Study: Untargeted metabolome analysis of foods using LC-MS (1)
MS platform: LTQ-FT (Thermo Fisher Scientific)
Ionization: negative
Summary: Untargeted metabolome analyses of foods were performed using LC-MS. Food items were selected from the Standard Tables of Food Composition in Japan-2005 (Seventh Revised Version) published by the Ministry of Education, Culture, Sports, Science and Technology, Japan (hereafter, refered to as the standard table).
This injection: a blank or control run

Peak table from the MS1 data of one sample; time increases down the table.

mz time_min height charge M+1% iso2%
550.078 66.33 8.0e2 - - -
400.033 66.43 1.6e3 - - -
257.158 66.48 1.8e3 - - -
371.226 66.48 1.6e3 1 26 -
221.842 66.48 1.2e3 - - -
394.601 66.48 1.1e3 - - -
502.220 66.48 8.2e2 - - -
419.247 66.48 7.4e2 - - -
613.816 66.54 2.3e3 - - -
690.539 66.54 2.2e3 - - -
789.187 66.54 1.8e3 - - -
333.210 66.59 2.5e3 1 17 -
552.447 66.59 1.0e3 - - -
385.205 66.59 8.6e2 - - -
424.960 66.59 8.2e2 - - -
690.506 66.64 1.9e3 - - -
613.785 66.64 1.8e3 - - -
219.846 66.75 1.5e3 - - -
243.160 66.75 1.3e3 - - -
613.824 66.80 2.4e3 - - -
552.440 66.80 1.6e3 - - -
424.954 66.80 1.5e3 - - -
789.177 66.85 1.6e3 - - -
299.187 66.85 1.3e3 1 34 -
552.417 66.85 9.7e2 - - -
460.355 66.85 7.2e2 - - -
1381.030 66.90 1.4e3 - - -
421.263 66.90 1.3e3 - - -
582.068 66.90 8.0e2 - - -
690.493 67.01 1.4e3 - - -
613.773 67.01 1.2e3 - - -
552.421 67.06 2.0e3 - - -
789.155 67.06 2.0e3 - - -
219.846 67.06 1.7e3 - - -
424.939 67.06 1.5e3 - - -
690.509 67.11 2.2e3 - - -
613.787 67.11 2.1e3 - - -
385.205 67.11 9.7e2 - - -
331.195 67.17 2.0e3 - - -
403.252 67.22 8.5e2 - - -
1381.042 67.27 1.3e3 - - -
394.596 67.27 1.2e3 - - -
221.843 67.27 1.2e3 - - -
532.068 67.38 8.3e2 - - -
367.195 67.43 1.0e3 - - -
613.788 67.48 2.5e3 - - -
789.151 67.48 1.9e3 - - -
552.408 67.48 1.6e3 - - -
424.934 67.48 1.4e3 - - -
394.582 67.48 1.3e3 - - -
389.237 67.54 1.6e3 - - -
373.045 67.69 1.7e3 1 29 -
299.027 67.69 1.4e3 - - -
479.944 67.69 1.4e3 - - -
481.137 67.69 1.2e3 - - -
502.201 67.69 9.1e2 - - -
280.983 67.69 7.7e2 - - -
613.798 67.74 2.5e3 - - -
552.420 67.74 1.7e3 - - -
424.939 67.74 1.2e3 - - -
920.690 67.74 1.1e3 - - -
460.350 67.74 1.1e3 - - -
1348.940 67.74 1.0e3 - - -
518.093 67.74 9.4e2 - - -
1104.820 67.74 9.1e2 - - -
552.428 67.80 1.6e3 - - -
327.218 67.80 1.1e3 - - -
424.949 67.80 9.6e2 - - -
460.358 67.80 9.2e2 - - -
424.942 67.85 1.3e3 - - -
403.252 67.95 1.0e3 - - -
502.188 67.95 9.9e2 - - -
421.226 67.95 7.3e2 - - -
613.786 68.01 2.3e3 - - -
789.149 68.01 1.7e3 - - -
394.582 68.01 1.3e3 - - -
339.200 68.01 8.4e2 - - -
552.405 68.06 1.6e3 - - -
407.247 68.06 8.1e2 - - -
421.263 68.11 1.6e3 - - -
221.843 68.11 1.2e3 - - -
371.226 68.17 1.8e3 - - -
387.221 68.17 8.9e2 - - -
613.796 68.22 2.0e3 - - -
357.247 68.22 1.9e3 - - -
375.257 68.27 1.0e3 - - -
613.770 68.38 1.9e3 - - -
789.127 68.38 1.4e3 - - -
552.394 68.38 1.3e3 - - -
355.231 68.38 9.8e2 - - -
394.569 68.38 8.9e2 - - -
339.200 68.38 8.5e2 - - -
371.226 68.49 1.9e3 - - -
789.140 68.49 1.7e3 - - -
394.576 68.49 1.2e3 - - -
396.243 68.49 1.1e3 - - -
690.529 68.54 2.4e3 - - -
502.203 68.54 1.1e3 - - -
313.239 68.54 8.1e2 - - -
613.804 68.59 2.4e3 - - -
460.353 68.59 1.0e3 - - -
690.545 68.59 1.0e3 - - -
789.190 68.59 7.3e2 - - -
299.027 68.65 1.8e3 - - -
515.921 68.65 1.2e3 - - -
517.918 68.65 1.1e3 - - -
311.169 68.65 8.9e2 - - -
518.089 68.70 8.8e2 2 50 -
920.675 68.75 9.5e2 - - -
613.794 68.80 2.4e3 - - -
550.079 68.80 1.2e3 - - -
552.447 68.96 1.8e3 - - -
424.947 69.02 1.0e3 - - -
394.593 69.02 9.7e2 - - -
920.699 69.02 9.4e2 - - -
568.089 69.02 9.2e2 - - -
339.200 69.12 9.7e2 - - -
361.223 69.12 9.4e2 - - -
502.223 69.17 1.0e3 - - -
690.543 69.23 2.2e3 - - -
789.190 69.23 1.6e3 - - -
552.437 69.23 1.3e3 - - -
394.601 69.23 1.2e3 - - -
453.253 69.23 8.7e2 - - -
520.086 69.28 8.7e2 - - -
484.127 69.33 9.8e2 - - -
552.409 69.38 1.3e3 - - -
690.490 69.38 1.2e3 - - -
221.843 69.38 1.2e3 - - -
613.771 69.38 1.1e3 - - -
394.581 69.38 9.7e2 - - -
271.192 69.38 8.1e2 - - -
363.239 69.38 7.9e2 - - -
394.572 69.38 7.2e2 - - -
460.345 69.43 8.8e2 - - -
552.398 69.43 7.6e2 - - -
552.418 69.49 1.6e3 - - -
424.936 69.49 1.6e3 - - -
502.193 69.49 1.0e3 - - -
920.685 69.54 9.4e2 - - -
690.522 69.59 2.1e3 - - -
789.165 69.59 1.6e3 - - -
394.592 69.59 8.1e2 - - -
613.828 69.64 1.1e3 - - -
453.253 69.64 7.9e2 - - -
265.051 69.64 7.7e2 - - -
690.535 69.70 2.4e3 - - -
613.809 69.70 2.3e3 - - -
789.180 69.70 1.6e3 - - -
424.951 69.70 1.3e3 - - -
394.595 69.70 1.1e3 - - -
502.209 69.70 8.3e2 - - -
1381.034 69.75 1.3e3 - - -
221.843 69.75 9.7e2 - - -
424.941 69.81 1.1e3 - - -
460.366 69.86 1.0e3 - - -
552.437 69.96 1.6e3 - - -
394.601 69.96 1.5e3 - - -
1104.844 69.96 1.0e3 - - -
690.545 70.02 2.6e3 - - -
371.226 70.02 2.0e3 - - -
789.190 70.02 1.9e3 - - -
424.955 70.02 1.4e3 - - -
502.217 70.02 9.3e2 - - -
920.713 70.02 9.1e2 - - -
373.242 70.07 1.4e3 - - -
424.965 70.07 1.2e3 - - -
257.176 70.07 8.8e2 - - -
502.233 70.07 8.2e2 - - -
430.974 70.12 7.6e2 - - -
453.253 70.12 7.3e2 - - -
613.808 70.18 1.9e3 - - -
552.075 70.18 9.7e2 - - -
534.065 70.18 8.6e2 - - -
313.239 70.23 8.7e2 - - -
285.207 70.23 8.0e2 - - -
421.263 70.29 1.7e3 - - -
424.947 70.29 1.2e3 - - -
789.222 70.34 1.9e3 - - -
552.458 70.34 1.8e3 - - -
424.970 70.34 1.3e3 - - -
414.049 70.39 1.9e3 1 17 -
789.206 70.39 1.7e3 - - -
403.252 70.39 1.2e3 - - -
329.234 70.39 7.4e2 - - -
690.557 70.45 2.5e3 - - -
613.829 70.45 2.3e3 - - -
552.443 70.45 1.6e3 - - -
327.218 70.45 1.3e3 - - -
424.961 70.45 1.2e3 - - -
394.607 70.45 1.2e3 - - -
502.226 70.45 9.5e2 - - -
407.247 70.45 8.1e2 - - -
493.131 70.45 7.3e2 - - -
271.174 70.50 2.3e3 - - -
219.846 70.50 1.5e3 - - -
568.089 70.50 1.1e3 - - -
518.093 70.50 8.3e2 - - -
613.845 70.55 2.3e3 - - -
394.616 70.55 1.3e3 - - -
598.107 70.55 8.0e2 - - -
920.727 70.60 9.8e2 - - -
339.200 70.60 9.5e2 - - -
1381.049 70.66 1.2e3 - - -
416.046 70.66 1.2e3 - - -
613.840 70.71 2.5e3 - - -
502.236 70.71 1.0e3 - - -
789.191 70.76 2.1e3 - - -
424.950 70.76 1.3e3 - - -
460.362 70.76 1.1e3 - - -
502.216 70.76 9.7e2 - - -
551.146 70.76 7.8e2 - - -
311.223 70.81 7.1e2 - - -
221.843 70.86 1.2e3 - - -
590.972 70.86 7.4e2 - - -
339.236 70.97 1.3e3 - - -
380.977 70.97 7.2e2 - - -
610.090 70.97 7.1e2 - - -
345.228 71.02 1.7e3 1 22 -
394.580 71.02 1.1e3 - - -
690.509 71.07 2.4e3 - - -
325.184 71.07 1.2e3 - - -
613.826 71.12 2.3e3 - - -
331.249 71.12 1.6e3 - - -
394.601 71.12 1.3e3 - - -
552.446 71.12 1.2e3 - - -
530.967 71.12 8.6e2 - - -
424.964 71.12 8.2e2 - - -
424.954 71.17 1.3e3 - - -
345.211 71.17 1.2e3 - - -
460.369 71.17 9.1e2 - - -
613.818 71.23 2.4e3 - - -
789.188 71.23 1.9e3 - - -
502.217 71.23 8.9e2 - - -
638.953 71.28 1.3e3 - - -
269.176 71.28 9.8e2 - - -
325.202 71.28 9.4e2 - - -
421.263 71.33 1.8e3 - - -
554.136 71.33 7.8e2 - - -
613.808 71.38 2.3e3 - - -
219.846 71.38 1.4e3 - - -
518.089 71.38 8.1e2 - - -
613.797 71.44 2.1e3 - - -
435.242 71.44 1.6e3 1 24 -
339.200 71.44 1.1e3 - - -
394.587 71.44 1.0e3 - - -
424.942 71.44 9.0e2 - - -
502.200 71.44 7.2e2 - - -
371.226 71.49 2.0e3 - - -
789.163 71.49 1.6e3 - - -
484.127 71.49 1.0e3 - - -
920.683 71.49 8.3e2 - - -
341.252 71.49 7.8e2 - - -
552.429 71.54 1.5e3 - - -
502.219 71.54 8.1e2 - - -
460.356 71.54 7.1e2 - - -
690.533 71.59 2.5e3 - - -
920.712 71.59 1.1e3 - - -
1104.846 71.59 1.1e3 - - -
460.364 71.59 8.7e2 - - -
355.231 71.59 8.3e2 - - -
502.208 71.59 7.4e2 - - -
690.542 71.64 2.5e3 - - -
251.072 71.64 1.1e3 - - -
285.207 71.64 9.7e2 - - -
502.231 71.69 1.0e3 - - -
552.076 71.69 9.3e2 - - -
221.842 71.75 1.2e3 - - -
339.236 71.80 1.4e3 - - -
613.843 71.80 1.3e3 - - -
552.460 71.80 9.3e2 - - -
456.150 71.80 7.8e2 - - -
424.970 71.80 7.5e2 - - -
1381.072 71.85 1.4e3 - - -
786.445 71.85 9.2e2 1 76 -
690.575 71.90 2.2e3 - - -
789.228 71.90 1.6e3 - - -
454.153 71.90 1.1e3 - - -
690.529 72.01 2.5e3 - - -
394.593 72.01 1.4e3 - - -
405.268 72.01 8.0e2 - - -
552.420 72.06 2.2e3 - - -
394.588 72.06 1.8e3 - - -
1381.017 72.06 1.4e3 - - -
920.694 72.06 1.0e3 - - -
578.100 72.06 7.6e2 - - -
613.789 72.11 2.1e3 - - -
784.448 72.11 1.4e3 - - -
335.205 72.11 7.6e2 - - -
394.605 72.16 1.5e3 - - -
403.252 72.16 1.0e3 - - -
353.215 72.21 2.5e3 - - -
552.446 72.21 1.8e3 - - -
538.096 72.21 1.4e3 - - -
313.239 72.21 1.1e3 - - -
1104.870 72.21 9.6e2 - - -
394.613 72.21 8.4e2 - - -
394.608 72.26 1.4e3 - - -
327.218 72.26 1.3e3 - - -
311.169 72.26 1.2e3 - - -
613.816 72.31 2.2e3 - - -
371.226 72.31 2.1e3 - - -
219.846 72.31 1.2e3 - - -
304.203 72.31 7.8e2 - - -
201.150 72.31 7.6e2 - - -
570.086 72.37 1.1e3 - - -
613.844 72.42 1.5e3 - - -
424.968 72.42 1.1e3 - - -
552.459 72.42 1.0e3 - - -
596.110 72.42 9.1e2 - - -
920.754 72.42 8.1e2 - - -
453.271 72.47 1.0e3 - - -
551.146 72.52 7.6e2 - - -
457.203 72.57 8.1e2 - - -
486.125 72.57 7.9e2 - - -
524.117 72.57 7.3e2 - - -
201.150 72.63 1.5e3 - - -
221.843 72.63 9.0e2 - - -
361.223 72.68 1.2e3 - - -
271.228 72.68 9.0e2 - - -
536.099 72.73 1.6e3 - - -
484.127 72.73 1.4e3 - - -
407.266 72.73 8.1e2 - - -
329.233 72.78 8.4e2 - - -
493.131 72.78 8.3e2 - - -
754.197 72.82 2.4e3 - - -
343.213 72.82 8.0e2 - - -
317.215 72.87 2.6e3 - - -
922.333 72.87 2.5e3 - - -
389.237 72.87 2.1e3 - - -
325.184 72.87 1.1e3 - - -
709.231 72.91 1.7e3 - - -
394.584 72.99 2.3e3 - - -
303.218 72.99 1.6e3 - - -
481.244 73.03 2.4e3 - - -
251.059 73.03 2.3e3 - - -
251.539 73.03 1.9e3 - - -
1060.261 73.03 1.9e3 - - -
163.862 73.03 1.6e3 - - -
251.081 73.07 2.6e3 - - -
251.088 73.07 2.4e3 - - -
251.086 73.07 2.4e3 - - -
345.228 73.07 2.3e3 - - -
251.055 73.07 2.1e3 - - -
251.088 73.07 2.0e3 - - -
251.058 73.07 1.9e3 - - -
251.091 73.07 1.7e3 - - -
251.054 73.07 1.5e3 - - -
251.029 73.07 1.5e3 - - -
251.047 73.07 1.4e3 - - -
253.159 73.10 1.9e3 - - -
251.063 73.14 2.4e3 - - -
251.085 73.14 2.3e3 - - -
251.105 73.14 1.7e3 - - -
251.050 73.14 1.7e3 - - -
251.040 73.14 1.5e3 - - -
251.044 73.14 1.3e3 - - -
516.235 73.17 2.4e3 - - -
978.294 73.21 2.3e3 - - -
298.080 73.21 2.3e3 - - -
251.096 73.21 1.8e3 - - -
251.052 73.21 1.6e3 - - -
251.042 73.21 1.5e3 - - -
251.099 73.21 1.2e3 - - -
250.489 73.24 1.6e3 - - -
327.218 73.37 1.5e3 - - -
766.178 73.41 1.5e3 - - -
932.363 73.41 1.4e3 - - -
501.135 73.45 2.5e3 1 48 -
784.189 73.45 2.3e3 - - -
502.188 73.45 1.6e3 - - -
734.189 73.45 1.3e3 - - -
411.913 73.45 9.1e2 - - -
371.226 73.49 1.8e3 - - -
424.926 73.49 1.7e3 - - -
1265.986 73.49 1.6e3 - - -
435.242 73.49 1.6e3 - - -
394.576 73.49 1.4e3 - - -
738.221 73.49 1.1e3 - - -
373.242 73.54 1.3e3 - - -
343.213 73.54 8.0e2 - - -
552.436 73.58 2.1e3 - - -
394.599 73.58 2.0e3 - - -
424.956 73.58 2.0e3 - - -
339.200 73.58 1.1e3 - - -
460.365 73.63 1.3e3 - - -
251.068 73.63 7.4e2 - - -
219.846 73.68 8.4e2 - - -
789.207 73.78 2.3e3 - - -
368.300 73.78 8.9e2 - - -
552.445 73.83 1.9e3 - - -
1381.074 73.83 1.6e3 - - -
424.962 73.83 1.6e3 - - -
460.372 73.83 1.3e3 - - -
502.224 73.83 1.2e3 - - -
304.203 73.83 1.1e3 - - -
1104.873 73.83 1.0e3 - - -
920.731 73.88 1.1e3 - - -
219.845 73.88 1.0e3 - - -
339.236 73.93 1.5e3 - - -
